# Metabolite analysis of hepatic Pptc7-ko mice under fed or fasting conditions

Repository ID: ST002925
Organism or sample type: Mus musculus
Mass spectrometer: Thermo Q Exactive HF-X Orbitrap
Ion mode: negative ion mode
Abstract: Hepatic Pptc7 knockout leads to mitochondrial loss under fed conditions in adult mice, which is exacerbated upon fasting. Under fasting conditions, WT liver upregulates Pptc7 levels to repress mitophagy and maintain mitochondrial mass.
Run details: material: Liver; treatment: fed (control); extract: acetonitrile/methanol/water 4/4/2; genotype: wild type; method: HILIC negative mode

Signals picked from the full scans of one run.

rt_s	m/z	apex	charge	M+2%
662	195.9052	4.9e6	1	4
662	336.8984	2.9e6	1	16
662	423.0651	2.3e6	2	-
662	174.0512	2.0e6	-	-
662	134.8936	2.0e6	-	-
662	311.9015	1.8e6	-	-
662	235.9912	1.5e6	-	-
662	196.9027	1.5e6	-	-
662	444.0229	1.4e6	-	-
662	192.9107	1.3e6	-	-
662	343.0909	1.3e6	1	-
662	293.8909	1.2e6	-	-
662	339.0752	8.2e5	-	-
662	294.8878	8.0e5	-	-
662	449.0651	7.9e5	-	-
662	335.9021	7.7e5	-	-
662	136.8906	6.7e5	-	-
662	350.8986	6.7e5	-	-
662	406.0020	6.3e5	-	-
662	295.0491	6.2e5	-	-
662	426.8798	5.7e5	-	-
662	274.8800	5.5e5	-	-
663	97.0200	3.1e6	-	-
663	96.9418	2.4e6	-	-
663	271.9246	1.1e6	1	-
663	91.0291	1.1e6	-	-
663	402.0821	1.1e6	-	-
663	601.1294	9.0e5	-	-
663	85.0033	5.9e5	-	-
663	116.9819	5.8e5	-	-
663	332.1098	1.6e6	-	-
663	322.0444	1.3e6	-	-
663	272.9216	1.3e6	-	-
663	495.1010	1.3e6	2	-
663	312.8985	1.1e6	1	-
663	651.1169	8.7e5	-	-
663	294.9421	6.4e5	-	-
663	76.9689	6.0e5	-	-
664	233.9238	5.0e6	1	9
664	254.9109	3.8e6	-	-
